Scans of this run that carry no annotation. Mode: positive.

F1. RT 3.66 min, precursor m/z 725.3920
725.3929 1.00
184.0722 0.03
537.3110 0.03
723.4028 0.02
167.0683 0.02
351.2196 0.02
245.1448 0.02
646.2846 0.02
373.1931 0.02
248.0811 0.02
255.0938 0.02
722.4443 0.02
363.1767 0.02
161.0979 0.02
259.1403 0.02
537.2654 0.02
435.2348 0.02
394.2480 0.01

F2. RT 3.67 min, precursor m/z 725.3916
725.3936 1.00
723.3670 0.04
722.4424 0.03
537.2883 0.03
167.0700 0.03
184.0716 0.03
245.1115 0.03
449.7532 0.02
377.1462 0.02
179.1164 0.02
555.2996 0.02
381.1803 0.02
705.4157 0.02
646.2573 0.02
455.0901 0.02
253.1334 0.02
466.2645 0.02
709.3725 0.02

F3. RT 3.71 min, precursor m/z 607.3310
607.3292 1.00
605.2031 0.03
605.3005 0.03
605.3372 0.03
605.3801 0.02
604.7999 0.02
363.1916 0.02
184.0706 0.02
490.2039 0.02
419.2228 0.02
604.2854 0.01
379.1814 0.01
357.1623 0.01
587.3052 0.01
489.1536 0.01
604.3578 0.01
367.1880 0.01
222.0822 0.01

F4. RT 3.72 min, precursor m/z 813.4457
813.4444 1.00
216.1271 0.04
810.4903 0.02
811.4259 0.02
625.3465 0.02
365.1900 0.02
207.0685 0.02
794.4254 0.02
207.0835 0.02
303.1698 0.02
577.3118 0.02
809.4973 0.02
217.0930 0.02
810.4003 0.01
168.1071 0.01
483.2005 0.01
149.0602 0.01
435.2309 0.01

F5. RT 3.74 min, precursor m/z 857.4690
857.4704 1.00
215.1233 0.04
854.4391 0.03
854.5209 0.03
453.2164 0.02
479.2251 0.02
855.4706 0.02
137.0615 0.02
853.5275 0.02
550.3071 0.02
853.4907 0.02
669.3715 0.02
853.2329 0.02
282.1582 0.02
413.1451 0.02
161.0575 0.02
391.2361 0.02
625.0295 0.02

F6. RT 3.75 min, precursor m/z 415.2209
413.2144 1.00
191.0695 0.40
125.0580 0.25
215.1267 0.25
189.1182 0.24
183.0999 0.20
243.0561 0.15
378.2353 0.15
181.0461 0.14
381.2701 0.14
129.0177 0.13
289.0676 0.13
181.1177 0.13
99.0796 0.12
198.0580 0.12
294.2078 0.12
384.8647 0.12
387.1743 0.12

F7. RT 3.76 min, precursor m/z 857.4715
857.4709 1.00
215.1297 0.03
854.5264 0.02
853.5192 0.02
670.3745 0.02
855.4507 0.02
669.3746 0.01
400.1403 0.01
133.0853 0.01
429.1913 0.01
855.4918 0.01
828.4673 0.01
172.1069 0.01
443.1696 0.01
551.3610 0.01
671.2104 0.01
351.2237 0.01
435.2134 0.01

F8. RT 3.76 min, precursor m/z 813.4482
813.4454 1.00
419.2363 0.03
810.5008 0.03
421.2215 0.02
184.0688 0.02
811.4485 0.02
197.1352 0.02
223.0669 0.02
811.3354 0.02
260.0738 0.02
215.1339 0.02
809.4459 0.02
809.4926 0.02
810.3987 0.02
371.1302 0.02
562.1946 0.02
153.1009 0.01
463.2841 0.01

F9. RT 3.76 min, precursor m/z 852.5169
215.1260 1.00
852.5273 0.95
133.0860 0.31
259.1505 0.29
177.1107 0.25
850.4197 0.22
89.0617 0.21
145.0869 0.21
437.2231 0.17
167.0666 0.17
347.2058 0.16
849.4171 0.16
835.4811 0.16
303.1843 0.15
541.2572 0.15
189.1118 0.14
811.4635 0.14
304.1877 0.14

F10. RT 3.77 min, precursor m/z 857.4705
857.4717 1.00
853.5192 0.05
215.1259 0.02
669.3713 0.02
855.5063 0.01
853.4437 0.01
855.2945 0.01
153.0601 0.01
500.2083 0.01
537.7228 0.01
854.5100 0.01
549.2463 0.01
731.4462 0.01
811.4337 0.01
836.4982 0.01
417.2703 0.01
247.0728 0.01
259.1527 0.01

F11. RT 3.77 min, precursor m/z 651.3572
651.3569 1.00
649.3713 0.03
648.3289 0.03
649.3192 0.03
336.2302 0.03
649.1876 0.03
648.4077 0.02
184.0700 0.02
419.2251 0.02
249.1056 0.02
325.1721 0.02
367.1694 0.02
463.2447 0.02
375.1705 0.02
636.3792 0.02
648.2646 0.02
335.1819 0.02
143.1104 0.02

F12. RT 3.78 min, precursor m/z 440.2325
440.2306 1.00
438.2873 0.27
215.1292 0.26
437.7243 0.18
437.2861 0.12
216.1330 0.11
229.1436 0.10
437.2280 0.09
438.2293 0.09
121.0736 0.08
361.1773 0.08
85.0660 0.08
171.0984 0.08
185.1184 0.08
420.2361 0.08
420.7381 0.08
299.0962 0.07
133.0959 0.07

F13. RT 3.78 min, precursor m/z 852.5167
852.5098 1.00
215.1279 0.80
133.0849 0.26
259.1559 0.26
669.3735 0.14
849.4694 0.14
387.1389 0.13
493.3132 0.12
216.1337 0.11
303.1918 0.11
405.1926 0.11
849.4485 0.10
496.2067 0.10
850.7833 0.10
652.3461 0.09
447.2422 0.09
167.0691 0.09
433.2843 0.09

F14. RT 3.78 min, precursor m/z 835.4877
215.1262 1.00
835.4925 0.79
259.1563 0.23
133.0820 0.21
197.1208 0.17
177.1106 0.17
303.1823 0.17
817.4662 0.15
463.2773 0.11
437.2552 0.11
216.1346 0.10
460.2718 0.10
205.0446 0.10
308.1031 0.10
667.3179 0.10
297.0603 0.10
277.0138 0.09
659.2219 0.09

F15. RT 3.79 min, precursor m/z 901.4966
901.4974 1.00
897.5386 0.06
898.5411 0.03
215.1236 0.03
897.4883 0.02
465.2447 0.02
899.5009 0.02
501.0839 0.02
133.0856 0.02
899.4567 0.01
304.1949 0.01
803.5530 0.01
899.5593 0.01
493.2030 0.01
216.1322 0.01
289.1256 0.01
867.3909 0.01
125.0253 0.01

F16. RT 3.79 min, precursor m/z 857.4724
857.4690 1.00
215.1295 0.05
853.5199 0.03
854.5101 0.02
265.0984 0.02
433.2115 0.02
853.4705 0.02
177.1075 0.02
364.1534 0.02
512.1207 0.01
855.3397 0.01
419.2425 0.01
409.2654 0.01
855.4854 0.01
580.7648 0.01
367.2090 0.01
837.4965 0.01
855.4557 0.01

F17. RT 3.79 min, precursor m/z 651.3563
651.3574 1.00
184.0730 0.16
649.3645 0.09
133.0802 0.06
225.1551 0.06
648.3709 0.06
631.3547 0.05
649.2625 0.05
648.3030 0.04
335.1931 0.04
195.1212 0.04
353.2196 0.04
304.0590 0.04
349.1741 0.04
187.0982 0.03
278.1589 0.03
308.1779 0.03
477.2155 0.03

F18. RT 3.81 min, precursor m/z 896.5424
896.5417 1.00
215.1331 0.39
303.1797 0.26
177.1133 0.14
577.3364 0.13
893.4292 0.12
259.1508 0.11
879.5128 0.11
894.3156 0.10
87.0401 0.09
133.0842 0.09
260.1600 0.08
345.1911 0.08
391.2287 0.08
227.0580 0.08
89.0571 0.08
451.2729 0.08
791.2963 0.08

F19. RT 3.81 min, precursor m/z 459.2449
215.1285 1.00
442.2482 0.51
442.7480 0.47
457.2393 0.47
374.1892 0.41
374.6931 0.31
89.0604 0.29
450.2372 0.25
440.7728 0.24
224.1661 0.23
259.1560 0.20
403.2464 0.20
215.0890 0.18
99.0404 0.18
133.0932 0.17
176.0890 0.16
233.0726 0.16
277.0947 0.16

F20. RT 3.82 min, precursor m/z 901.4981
901.4982 1.00
897.5433 0.06
898.5371 0.04
897.4863 0.02
899.5119 0.02
880.5018 0.02
898.4480 0.01
435.2452 0.01
899.0110 0.01
491.2368 0.01
147.0357 0.01
215.1261 0.01
713.4019 0.01
521.7746 0.01
447.2703 0.01
133.0931 0.01
163.0349 0.01
524.2722 0.01

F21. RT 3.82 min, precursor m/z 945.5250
945.5228 1.00
941.5702 0.09
942.5480 0.03
177.1109 0.02
259.1600 0.02
605.1993 0.02
133.0867 0.01
215.1316 0.01
309.1515 0.01
943.5684 0.01
575.1762 0.01
536.2799 0.01
941.5015 0.01
622.3986 0.01
943.4995 0.01
349.1662 0.01
422.1052 0.01
536.3354 0.01

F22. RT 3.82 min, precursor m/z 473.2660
215.1279 1.00
464.7705 0.72
464.2678 0.63
471.2425 0.39
89.0605 0.29
420.2277 0.29
189.1100 0.28
459.2580 0.28
133.0836 0.26
398.2192 0.26
470.2237 0.25
470.7234 0.24
309.1583 0.22
171.1025 0.19
121.1009 0.19
255.1281 0.19
127.0804 0.19
470.2714 0.18

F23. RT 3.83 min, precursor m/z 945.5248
945.5209 1.00
941.5588 0.04
942.5673 0.04
215.1272 0.02
943.5085 0.02
133.0835 0.02
465.2550 0.01
549.2484 0.01
677.7585 0.01
531.1985 0.01
134.0880 0.01
435.1789 0.01
738.2798 0.01
941.4911 0.01
304.1828 0.01
537.3423 0.01
213.1289 0.01
665.2723 0.01

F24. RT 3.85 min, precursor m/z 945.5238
945.5253 1.00
215.1292 0.09
942.5691 0.05
713.3725 0.03
303.1882 0.03
303.1370 0.03
942.4519 0.02
377.2208 0.02
272.0381 0.02
578.3419 0.02
641.1818 0.02
943.5054 0.02
340.1245 0.02
757.4194 0.02
245.1440 0.02
941.5143 0.02
715.2325 0.02
603.2278 0.02

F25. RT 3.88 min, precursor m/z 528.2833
528.2853 1.00
525.2758 0.29
508.7866 0.21
508.2885 0.19
215.1291 0.18
525.7820 0.15
526.2828 0.10
171.1026 0.09
509.2828 0.06
125.0953 0.06
367.1998 0.04
133.0856 0.04
177.1070 0.04
321.1262 0.04
420.2279 0.04
347.1981 0.03
437.2290 0.03
464.2637 0.03

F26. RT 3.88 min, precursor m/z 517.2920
215.1275 1.00
508.2862 0.78
508.7857 0.55
133.0869 0.38
89.0597 0.28
515.2933 0.25
515.2533 0.23
259.1572 0.23
216.1301 0.22
199.1308 0.21
493.2639 0.20
497.2828 0.17
307.1052 0.17
514.7532 0.15
171.1002 0.15
303.1809 0.14
398.2272 0.14
347.2010 0.13

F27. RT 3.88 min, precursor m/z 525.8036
215.1275 1.00
508.2893 0.92
133.0879 0.36
508.7893 0.36
189.1139 0.28
523.2861 0.27
523.3212 0.24
89.0587 0.21
216.1309 0.18
284.1831 0.16
509.2851 0.16
125.0972 0.15
517.8152 0.15
486.2713 0.15
432.2459 0.14
171.1005 0.13
273.1608 0.13
398.2279 0.12

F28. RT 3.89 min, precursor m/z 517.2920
215.1261 1.00
508.2901 0.75
508.7864 0.65
515.2648 0.34
89.0615 0.28
133.0861 0.28
514.2603 0.21
515.3110 0.17
189.1120 0.17
221.1416 0.15
171.1006 0.14
177.1130 0.13
442.7511 0.13
515.2237 0.13
497.2939 0.12
125.1001 0.12
509.2842 0.11
347.2141 0.11

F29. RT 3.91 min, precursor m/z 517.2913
508.2867 1.00
89.0585 0.77
215.1247 0.77
514.2598 0.66
259.1572 0.52
133.0850 0.45
509.2906 0.33
515.2702 0.31
216.1304 0.28
509.7852 0.27
514.7552 0.27
420.2307 0.27
261.1854 0.26
223.1284 0.25
303.1828 0.25
442.2501 0.24
171.1023 0.24
109.0986 0.23

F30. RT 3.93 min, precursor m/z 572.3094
572.3102 1.00
215.1264 0.19
569.3016 0.18
552.3156 0.16
552.8168 0.15
570.3105 0.13
569.8055 0.13
561.8229 0.06
561.3158 0.06
133.0865 0.05
553.3136 0.04
177.1116 0.04
221.1386 0.03
531.3055 0.03
259.1523 0.02
143.1077 0.02
486.2782 0.02
216.1317 0.02

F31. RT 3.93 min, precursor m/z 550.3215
215.1290 1.00
547.2986 0.80
133.0846 0.57
548.3143 0.42
530.3043 0.41
547.7831 0.35
89.0610 0.34
530.8034 0.22
539.3090 0.18
189.1150 0.18
216.1361 0.17
121.0744 0.16
117.0710 0.15
125.0947 0.15
207.0571 0.15
303.1793 0.14
177.1163 0.13
531.3107 0.13

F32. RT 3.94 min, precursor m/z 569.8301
215.1270 1.00
552.3118 0.64
89.0586 0.26
552.8175 0.23
567.3148 0.21
553.3081 0.15
303.1790 0.15
568.3089 0.15
171.1009 0.13
251.1356 0.12
133.0833 0.11
530.2950 0.11
568.2365 0.11
566.3699 0.11
549.8266 0.10
197.1131 0.10
550.3399 0.10
216.1305 0.09

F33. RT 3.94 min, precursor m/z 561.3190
215.1276 1.00
552.3207 0.53
552.8163 0.39
558.2750 0.30
559.2943 0.26
558.7923 0.24
464.7629 0.19
133.0874 0.19
89.0612 0.18
216.1308 0.17
559.3264 0.17
442.7593 0.17
197.1204 0.16
442.2442 0.14
347.2112 0.14
184.0732 0.13
189.1100 0.13
303.1807 0.13

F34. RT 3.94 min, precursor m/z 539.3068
537.3341 1.00
215.1293 0.98
536.3254 0.49
133.0869 0.37
530.3121 0.29
89.0603 0.26
177.1112 0.20
536.2693 0.20
535.7820 0.17
443.2419 0.17
514.1958 0.16
122.0303 0.13
335.1826 0.13
291.1941 0.13
508.2869 0.12
463.2708 0.12
505.3302 0.12
391.2328 0.12

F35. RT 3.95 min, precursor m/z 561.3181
215.1289 1.00
552.8216 0.38
559.3137 0.36
552.3116 0.24
558.2776 0.20
347.1421 0.20
553.3187 0.18
125.0999 0.17
483.7963 0.16
133.0843 0.15
295.1737 0.15
216.1243 0.14
558.7952 0.14
143.1079 0.13
543.2813 0.13
89.0601 0.13
261.1262 0.13
305.2150 0.12

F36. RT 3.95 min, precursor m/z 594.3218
594.3242 1.00
215.1296 0.22
591.3213 0.22
574.3251 0.15
592.3385 0.11
591.8242 0.09
583.8318 0.07
574.8271 0.05
133.0853 0.04
592.8116 0.04
591.3959 0.03
353.1996 0.03
337.1919 0.03
575.3149 0.03
97.1037 0.03
189.1112 0.03
481.2617 0.03
525.2910 0.03

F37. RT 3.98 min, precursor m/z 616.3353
616.3358 1.00
215.1279 0.27
613.3317 0.20
245.9377 0.17
393.9734 0.15
287.9470 0.15
614.3573 0.14
540.0040 0.13
613.8518 0.12
477.9854 0.10
331.9556 0.10
351.9573 0.09
596.3416 0.09
89.0616 0.09
289.9417 0.08
329.9537 0.08
558.0261 0.08
309.9496 0.07

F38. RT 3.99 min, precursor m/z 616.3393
616.3347 1.00
215.1268 0.32
613.3293 0.15
613.8239 0.13
540.0042 0.11
133.0856 0.10
393.9717 0.10
614.3525 0.10
596.8449 0.09
89.0605 0.09
596.3405 0.08
245.9359 0.08
331.9478 0.08
477.9856 0.07
605.3409 0.07
247.9310 0.06
290.9288 0.06
558.0188 0.05

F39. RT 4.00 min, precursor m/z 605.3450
215.1273 1.00
89.0579 0.39
596.3428 0.39
596.8439 0.30
603.3445 0.30
133.0846 0.30
602.3058 0.29
177.1095 0.25
597.3395 0.24
221.1438 0.20
387.2122 0.19
97.1030 0.19
175.0965 0.18
249.1497 0.17
259.1575 0.17
340.2038 0.16
486.2705 0.16
445.2050 0.15

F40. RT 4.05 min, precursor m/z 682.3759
682.3796 1.00
679.3868 0.69
680.3863 0.55
679.8725 0.51
353.2303 0.48
215.1268 0.25
133.0863 0.18
199.1333 0.17
671.3802 0.15
671.8822 0.15
349.2031 0.14
607.3149 0.10
373.2039 0.10
216.1327 0.09
391.2399 0.08
662.3853 0.08
233.1315 0.08
164.0552 0.08

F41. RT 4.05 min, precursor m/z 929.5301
929.5260 1.00
927.5171 0.07
151.0357 0.06
199.1343 0.06
282.1177 0.05
925.5138 0.05
309.0892 0.05
405.0885 0.05
926.5656 0.05
748.2597 0.05
251.1300 0.05
398.1695 0.04
926.5388 0.04
341.1172 0.04
713.3444 0.04
412.2615 0.04
728.6068 0.04
749.2099 0.04

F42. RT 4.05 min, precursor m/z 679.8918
215.1269 1.00
677.3811 0.67
679.9002 0.64
177.1102 0.48
349.1992 0.47
353.2381 0.46
259.1544 0.46
678.3842 0.43
676.3814 0.39
351.2152 0.37
303.1837 0.31
661.3502 0.31
425.2522 0.28
354.2382 0.26
671.8845 0.26
133.0875 0.24
367.1827 0.24
269.1269 0.24

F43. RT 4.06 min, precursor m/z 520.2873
520.2841 1.00
199.1331 0.27
517.2707 0.20
518.2821 0.16
518.3124 0.15
517.3357 0.14
95.0866 0.13
109.1016 0.12
337.1644 0.10
461.2935 0.10
107.0889 0.10
473.2481 0.09
237.0783 0.08
459.0956 0.08
125.0943 0.07
143.1073 0.07
279.1366 0.07
351.2040 0.07

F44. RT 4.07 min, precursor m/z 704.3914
704.3832 1.00
701.3762 0.36
701.9018 0.35
702.4122 0.25
701.8360 0.23
215.1265 0.18
353.2303 0.16
133.0890 0.15
199.1087 0.14
351.2199 0.14
188.0893 0.12
189.1019 0.12
229.1430 0.12
303.1756 0.12
371.1902 0.10
444.3680 0.10
367.1804 0.10
447.2277 0.10

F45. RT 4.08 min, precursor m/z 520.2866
520.2859 1.00
517.2836 0.27
199.1308 0.26
517.7794 0.13
518.2720 0.12
517.2241 0.10
109.1036 0.09
518.3112 0.09
133.0856 0.09
219.1012 0.09
121.0661 0.08
277.1326 0.08
503.3362 0.08
123.0413 0.07
518.7560 0.07
361.2530 0.07
173.1155 0.06
93.0714 0.06

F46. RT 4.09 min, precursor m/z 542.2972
542.2958 1.00
199.1329 0.35
540.2958 0.34
539.3000 0.27
200.1356 0.17
133.0835 0.17
89.0582 0.15
195.1014 0.15
385.1919 0.13
173.1119 0.12
177.1104 0.12
392.2717 0.11
539.3510 0.11
209.1595 0.10
197.1265 0.10
366.1989 0.10
146.0633 0.10
211.0859 0.10

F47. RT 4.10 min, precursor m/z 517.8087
199.1329 1.00
89.0571 0.98
493.2592 0.64
515.2794 0.54
277.1394 0.53
516.3034 0.52
319.2283 0.50
282.1155 0.49
347.1714 0.45
83.0888 0.44
251.1172 0.41
515.6575 0.41
149.1301 0.40
187.1152 0.38
466.2966 0.37
481.2864 0.37
514.0220 0.36
133.0902 0.35

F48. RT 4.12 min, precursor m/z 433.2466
245.1385 1.00
227.1267 0.74
415.2327 0.41
397.2190 0.35
189.1086 0.27
431.2433 0.15
125.0948 0.15
199.1333 0.12
416.2326 0.12
246.1333 0.12
97.1001 0.09
171.1006 0.08
431.2867 0.08
213.1165 0.07
228.1273 0.07
275.1277 0.07
223.1263 0.07
143.1070 0.06

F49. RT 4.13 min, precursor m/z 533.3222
199.1323 1.00
531.2895 0.84
133.0860 0.47
200.1380 0.29
245.1401 0.26
177.1111 0.25
125.0950 0.24
229.1443 0.22
479.2872 0.22
384.2593 0.20
215.1260 0.20
83.0502 0.19
227.1305 0.18
345.1542 0.18
391.2105 0.18
111.0819 0.18
164.1150 0.17
335.1926 0.17

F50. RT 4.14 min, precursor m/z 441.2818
441.2809 1.00
439.2366 0.40
151.0784 0.12
153.0878 0.08
396.2112 0.07
438.2475 0.07
139.0687 0.07
171.0787 0.07
95.0827 0.06
436.2279 0.06
109.0232 0.06
424.9600 0.06
405.2564 0.05
222.1052 0.05
231.1449 0.05
149.0802 0.05
187.1288 0.05
188.0870 0.05

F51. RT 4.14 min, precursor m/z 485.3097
485.3083 1.00
483.2553 0.19
483.2988 0.09
167.1055 0.04
123.0461 0.03
448.3029 0.03
261.0461 0.03
333.1991 0.03
87.0442 0.03
466.7933 0.03
453.2532 0.03
175.1068 0.02
345.2436 0.02
482.2792 0.02
323.1621 0.02
407.1730 0.02
175.1540 0.02
234.0951 0.02

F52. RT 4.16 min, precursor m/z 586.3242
586.3253 1.00
199.1297 0.32
583.3154 0.25
583.3575 0.17
584.3225 0.15
566.3252 0.13
133.0827 0.10
557.9606 0.10
253.1412 0.09
477.0851 0.09
135.0834 0.09
233.1389 0.09
543.3199 0.08
349.1644 0.08
217.0743 0.08
134.0884 0.07
497.7729 0.07
237.1490 0.07

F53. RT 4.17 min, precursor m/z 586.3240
583.3130 1.00
583.8232 0.77
199.1300 0.62
584.3132 0.43
191.1100 0.33
415.2169 0.28
313.1530 0.25
269.1551 0.24
89.0606 0.23
393.2137 0.23
399.2539 0.22
584.3596 0.22
200.1365 0.21
177.1254 0.21
135.1251 0.20
369.2029 0.20
400.6974 0.20
195.1232 0.19

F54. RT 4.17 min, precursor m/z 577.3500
199.1341 1.00
575.3223 0.60
574.2992 0.25
495.3399 0.22
101.0608 0.21
89.0585 0.19
143.1053 0.19
421.2232 0.18
477.2629 0.18
539.3368 0.16
131.0710 0.15
463.2623 0.14
571.3087 0.14
253.1731 0.13
573.8114 0.13
269.1406 0.12
575.8270 0.12
133.0869 0.12

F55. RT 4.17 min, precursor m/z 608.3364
608.3394 1.00
605.3329 0.31
606.3444 0.27
199.1361 0.17
405.2105 0.13
606.8239 0.13
605.8314 0.11
605.7939 0.11
89.0599 0.10
155.0714 0.10
189.1121 0.10
251.0784 0.09
561.2859 0.09
317.1975 0.09
538.3111 0.08
315.1246 0.08
574.8264 0.08
321.1231 0.08

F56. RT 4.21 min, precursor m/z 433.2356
227.1273 1.00
415.2331 0.81
245.1378 0.65
125.0952 0.28
397.2256 0.22
189.1147 0.20
416.2392 0.17
431.2370 0.15
97.0993 0.14
317.1720 0.13
228.1323 0.12
431.2866 0.12
171.1024 0.08
145.0976 0.08
246.1366 0.07
398.2209 0.07
279.1393 0.06
175.0691 0.06

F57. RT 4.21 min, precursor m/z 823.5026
823.4995 1.00
821.4836 0.16
819.4247 0.13
390.2067 0.09
455.2142 0.08
665.3704 0.08
820.4446 0.08
699.3198 0.08
449.2498 0.08
821.4427 0.07
261.1442 0.07
464.2475 0.07
325.0586 0.07
337.1323 0.07
417.2586 0.07
85.0663 0.06
333.2082 0.06
432.2198 0.06

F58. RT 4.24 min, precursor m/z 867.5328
867.5278 1.00
80.0720 0.07
199.1290 0.07
865.3727 0.06
863.5001 0.06
197.1277 0.05
467.2580 0.04
277.1884 0.04
865.5081 0.04
130.0485 0.04
341.1138 0.04
529.2100 0.04
459.2501 0.03
539.2819 0.03
181.0311 0.03
229.2051 0.03
415.0367 0.03
198.0916 0.03

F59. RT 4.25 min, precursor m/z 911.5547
911.5560 1.00
909.5435 0.05
189.1087 0.03
335.1656 0.03
251.0765 0.03
435.6633 0.02
531.2710 0.02
243.1643 0.02
753.4198 0.02
907.5955 0.02
492.2397 0.02
383.1710 0.02
481.2801 0.02
908.6123 0.02
133.0830 0.02
181.0296 0.02
351.2100 0.02
431.2003 0.02

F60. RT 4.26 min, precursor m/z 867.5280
867.5283 1.00
865.5035 0.07
865.4242 0.06
537.2817 0.04
863.5052 0.04
863.5580 0.03
531.2841 0.03
864.4934 0.03
585.3286 0.03
463.2613 0.03
768.4430 0.03
641.2938 0.03
849.5107 0.02
208.0794 0.02
710.3865 0.02
296.1039 0.02
449.2565 0.02
438.2181 0.02

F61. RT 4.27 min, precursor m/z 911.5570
911.5556 1.00
908.6016 0.04
909.4411 0.04
907.6002 0.04
909.4936 0.03
908.4865 0.03
207.0603 0.02
893.9962 0.02
133.0909 0.02
313.1081 0.02
897.5648 0.02
236.1620 0.02
634.7913 0.02
137.0591 0.02
909.5471 0.02
657.2821 0.02
694.8273 0.02
138.0238 0.02

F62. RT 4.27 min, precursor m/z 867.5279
867.5283 1.00
865.5071 0.10
419.2741 0.05
184.0688 0.04
711.4260 0.04
864.5024 0.04
199.1276 0.03
521.2257 0.03
424.2932 0.03
133.0818 0.03
238.0481 0.03
369.1044 0.03
558.3226 0.03
750.3511 0.03
847.5731 0.03
342.1435 0.03
458.2210 0.03
308.1295 0.03

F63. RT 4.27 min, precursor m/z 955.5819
955.5852 1.00
951.6100 0.04
952.5530 0.03
953.5664 0.03
953.4859 0.02
597.2885 0.02
134.0853 0.02
353.2353 0.02
183.0681 0.02
685.2038 0.02
952.5095 0.02
275.1466 0.02
626.3291 0.02
951.7182 0.02
315.0777 0.02
469.2318 0.02
951.5264 0.02
249.1086 0.02

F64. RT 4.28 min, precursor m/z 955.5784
955.5800 1.00
953.5614 0.06
951.6422 0.05
951.5391 0.04
625.3439 0.03
952.6389 0.03
951.6027 0.03
952.5933 0.02
941.6274 0.02
801.8800 0.02
307.0779 0.02
646.1515 0.02
855.4811 0.02
322.2574 0.02
376.0700 0.02
382.0933 0.02
513.1296 0.02
569.1891 0.02

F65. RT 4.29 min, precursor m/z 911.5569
911.5552 1.00
909.5270 0.10
907.6140 0.04
907.5465 0.03
339.2513 0.03
909.5958 0.03
781.4451 0.02
908.5039 0.02
133.0906 0.02
753.4810 0.02
375.1720 0.02
431.2691 0.02
907.4650 0.02
200.1313 0.02
875.2952 0.02
581.3158 0.02
653.2800 0.02
323.0017 0.02

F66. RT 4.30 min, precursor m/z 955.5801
955.5831 1.00
953.5580 0.05
953.5210 0.04
321.2421 0.04
89.0574 0.03
133.0856 0.03
435.2627 0.02
855.4987 0.02
517.3141 0.02
857.3127 0.02
282.1109 0.02
953.7047 0.02
359.2101 0.02
432.0918 0.02
515.2338 0.02
134.0883 0.02
229.1967 0.02
317.1333 0.02

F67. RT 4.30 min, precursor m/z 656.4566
199.1332 1.00
239.1649 0.87
656.4625 0.70
321.2468 0.67
603.4111 0.54
604.4143 0.41
503.3093 0.37
133.0849 0.36
654.4033 0.35
125.0981 0.34
654.2982 0.33
215.1369 0.28
331.1819 0.28
654.8119 0.28
200.1347 0.27
463.2845 0.27
211.1348 0.26
654.3590 0.24

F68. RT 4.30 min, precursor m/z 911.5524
911.5515 1.00
909.5409 0.10
909.4480 0.06
907.5892 0.05
429.2242 0.04
417.2118 0.04
908.6089 0.04
367.1558 0.03
830.8218 0.03
730.2784 0.03
663.3640 0.03
690.7883 0.03
432.1271 0.03
443.1332 0.03
581.3355 0.03
291.1602 0.02
354.6607 0.02
461.2885 0.02

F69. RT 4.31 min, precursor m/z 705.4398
705.4396 1.00
703.3994 0.06
133.0884 0.04
703.8715 0.03
461.2480 0.03
605.3503 0.02
627.4110 0.02
377.1975 0.02
702.8929 0.02
702.3162 0.02
375.1953 0.02
702.4093 0.02
409.2341 0.02
179.1068 0.02
547.3014 0.02
639.9011 0.02
489.2472 0.02
567.2643 0.02

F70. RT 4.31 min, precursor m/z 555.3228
555.3257 1.00
553.3204 0.13
552.3257 0.12
133.0834 0.09
89.0584 0.08
552.8186 0.08
199.1330 0.06
143.1035 0.06
553.8214 0.06
239.1673 0.06
200.1364 0.06
526.3065 0.06
184.0688 0.05
277.2152 0.05
119.0882 0.05
99.0448 0.05
135.1185 0.04
240.1713 0.04

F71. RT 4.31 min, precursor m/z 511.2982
511.2997 1.00
508.2870 0.77
508.7918 0.48
509.3035 0.46
509.2287 0.24
199.1310 0.17
321.2399 0.14
239.1636 0.12
267.1644 0.12
207.1385 0.09
249.1443 0.09
449.7509 0.09
420.2431 0.08
163.0306 0.08
133.0952 0.08
295.2205 0.07
87.0442 0.07
241.1974 0.07

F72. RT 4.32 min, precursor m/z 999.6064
999.6078 1.00
997.5896 0.03
996.6675 0.03
995.5232 0.03
995.6655 0.03
996.5854 0.02
389.1865 0.02
997.5101 0.02
996.4128 0.02
199.1324 0.02
577.3351 0.01
185.1089 0.01
197.1098 0.01
200.1333 0.01
976.7057 0.01
178.1855 0.01
184.0784 0.01
359.1565 0.01

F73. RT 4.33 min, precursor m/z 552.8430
551.3193 1.00
199.1308 0.68
239.1663 0.40
109.1017 0.32
133.0876 0.30
184.0733 0.28
464.2674 0.25
473.7444 0.21
464.7572 0.20
549.3769 0.19
526.3217 0.19
550.3297 0.18
549.8051 0.17
551.2573 0.17
277.0884 0.16
550.3030 0.16
295.2283 0.16
223.1645 0.15

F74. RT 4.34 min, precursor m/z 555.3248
555.3259 1.00
552.3158 0.34
552.8160 0.16
553.3216 0.14
199.1306 0.09
133.0865 0.06
239.1662 0.06
89.0602 0.04
526.8260 0.04
476.2712 0.04
277.2139 0.04
339.2506 0.04
184.0730 0.03
125.0952 0.03
295.2279 0.03
321.2443 0.03
200.1370 0.03
155.1022 0.03
